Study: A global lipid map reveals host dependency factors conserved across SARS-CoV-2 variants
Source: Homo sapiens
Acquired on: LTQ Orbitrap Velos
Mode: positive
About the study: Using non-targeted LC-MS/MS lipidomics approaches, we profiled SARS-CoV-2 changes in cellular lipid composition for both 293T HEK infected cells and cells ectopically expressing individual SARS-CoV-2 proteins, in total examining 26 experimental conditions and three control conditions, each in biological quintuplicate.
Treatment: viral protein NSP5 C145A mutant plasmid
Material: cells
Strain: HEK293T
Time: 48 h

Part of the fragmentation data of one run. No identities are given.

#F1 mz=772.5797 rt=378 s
[755.312,999]; [215.053,213]; [273.199,93]; [331.194,71]; [233.148,70]; [291.062,66]; [157.030,60]; [349.250,50]; [714.200,47]; [175.096,44]; [465.339,42]; [407.296,40]; [523.445,35]; [753.647,32]; [483.257,28]; [425.351,25]; [389.268,25]; [599.397,25]; [752.436,23]; [581.385,21]

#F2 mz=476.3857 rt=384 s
[400.321,999]; [476.381,642]; [393.295,382]; [418.334,270]; [132.045,268]; [100.112,254]; [394.298,209]; [417.243,130]; [133.049,117]; [392.292,106]; [167.994,100]; [101.115,86]; [376.268,79]; [294.191,75]; [273.221,75]; [221.119,44]; [257.226,41]; [340.653,41]; [202.123,41]; [129.055,40]; [247.196,39]; [224.994,39]; [335.254,39]; [111.045,38]; [275.994,38]; [273.838,37]; [223.847,37]; [206.160,36]

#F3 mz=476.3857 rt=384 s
[418.304,999]; [458.221,396]; [393.302,366]; [459.321,297]; [400.346,184]; [417.398,94]; [394.303,90]; [392.378,85]; [376.390,76]; [335.264,64]; [375.286,63]; [378.383,41]; [416.292,37]; [309.238,35]; [441.305,32]; [389.326,31]; [293.192,26]; [434.320,23]; [294.199,21]; [255.236,21]; [406.315,21]

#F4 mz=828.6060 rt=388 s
[215.055,999]; [273.231,383]; [231.192,290]; [811.528,287]; [810.596,275]; [291.280,245]; [809.588,173]; [815.252,162]; [331.141,155]; [233.069,149]; [816.811,143]; [289.278,140]; [440.703,133]; [157.065,127]; [744.942,124]; [347.275,107]; [389.345,105]; [788.511,105]; [713.130,91]; [175.077,87]; [770.494,87]; [717.580,85]; [797.597,80]; [405.351,76]; [793.492,70]; [524.990,68]; [584.909,68]; [764.595,68]; [465.682,67]; [779.117,66]; [641.190,66]; [217.042,65]; [784.257,65]; [699.200,64]; [710.422,64]; [752.727,63]

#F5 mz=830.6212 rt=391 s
[813.653,999]; [812.977,522]; [215.085,412]; [331.183,213]; [273.159,187]; [233.210,186]; [811.909,144]; [291.133,130]; [407.407,93]; [157.095,84]; [465.365,80]; [389.170,78]; [425.389,72]; [175.029,70]; [581.377,69]; [523.388,69]; [349.315,67]; [541.405,65]; [483.459,57]; [599.521,43]; [231.099,41]; [367.404,40]; [309.225,39]; [447.441,34]; [639.516,33]; [657.618,32]; [464.498,29]; [810.819,27]; [794.468,26]; [251.201,25]; [772.666,24]; [271.324,23]; [579.985,23]; [743.650,22]; [697.521,22]; [232.189,21]

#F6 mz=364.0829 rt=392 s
[346.293,999]; [322.352,962]; [347.311,845]; [345.255,655]; [302.241,588]; [260.112,498]; [336.319,210]; [200.202,151]; [335.345,143]; [281.215,139]; [187.237,129]; [294.303,129]; [308.289,125]; [296.296,118]; [282.161,116]; [290.346,115]; [247.141,103]; [329.388,97]; [275.337,91]; [280.212,88]; [259.269,87]; [190.977,87]; [286.131,86]; [175.073,83]; [195.247,77]; [207.191,77]; [186.239,76]; [196.182,74]; [263.313,72]; [331.236,70]; [266.182,70]; [222.020,65]; [293.299,65]; [214.154,63]; [236.245,60]; [226.194,59]

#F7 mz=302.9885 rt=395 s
[302.989,999]; [224.116,66]; [257.227,56]; [225.120,25]; [223.112,15]; [285.223,12]; [201.165,9]; [165.979,9]; [167.975,7]; [109.102,7]; [247.170,7]; [105.034,7]; [241.237,7]; [193.123,6]

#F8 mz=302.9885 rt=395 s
[257.225,999]; [224.096,747]; [285.210,568]; [223.116,228]; [179.046,148]; [241.232,133]; [225.133,118]; [193.152,108]; [133.116,77]; [267.224,76]; [247.161,68]; [89.103,64]; [123.104,58]; [107.083,51]; [219.209,47]; [109.098,43]; [261.234,42]; [243.270,42]; [205.150,42]; [233.235,40]; [229.132,33]; [201.215,31]; [165.137,28]; [145.107,28]; [187.216,23]; [137.100,20]

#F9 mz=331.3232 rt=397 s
[270.270,999]; [269.267,381]; [331.325,194]; [268.264,137]

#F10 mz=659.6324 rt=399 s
[641.563,999]; [330.369,521]; [331.274,430]; [642.666,424]; [492.264,230]; [329.331,202]; [554.487,197]; [629.560,195]; [646.276,181]; [553.698,153]; [383.223,140]; [589.110,131]; [586.864,125]; [623.653,123]; [549.951,116]; [572.361,110]; [579.300,110]; [385.473,108]; [467.446,108]; [574.846,106]; [275.281,105]; [622.103,104]; [615.325,103]; [490.219,100]; [598.797,98]; [570.900,95]; [580.150,95]; [515.416,94]; [327.343,92]; [624.757,91]; [561.381,86]; [583.382,86]; [500.088,85]; [577.383,85]; [354.387,79]; [617.456,76]

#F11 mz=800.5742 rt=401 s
[215.063,999]; [783.585,790]; [273.120,387]; [782.956,256]; [331.162,230]; [233.176,221]; [157.127,170]; [291.138,142]; [706.842,132]; [453.386,104]; [775.163,97]; [349.152,89]; [569.454,88]; [175.170,86]; [325.215,84]; [369.289,79]; [261.169,74]; [776.129,72]; [511.335,71]; [742.397,71]; [717.214,69]; [281.171,60]; [337.070,58]; [737.796,57]; [213.219,48]; [389.268,47]; [753.730,47]; [781.911,47]; [620.719,45]; [745.935,45]; [784.529,43]; [739.615,42]; [780.941,42]; [705.665,42]; [769.585,41]; [395.280,41]

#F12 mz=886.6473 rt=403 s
[215.213,999]; [868.875,440]; [273.256,401]; [233.102,315]; [405.338,289]; [869.687,273]; [271.252,262]; [708.985,260]; [347.325,249]; [857.702,245]; [851.596,231]; [231.165,228]; [779.151,211]; [780.619,207]; [838.866,189]; [818.338,174]; [867.977,173]; [331.336,172]; [389.264,172]; [854.622,147]; [761.317,146]; [806.717,137]; [768.418,130]; [291.171,129]; [840.849,126]; [804.634,126]; [701.959,123]; [805.758,118]; [329.377,116]; [595.856,109]; [723.367,102]; [692.060,97]; [447.196,97]; [665.995,96]; [563.341,94]; [766.634,93]
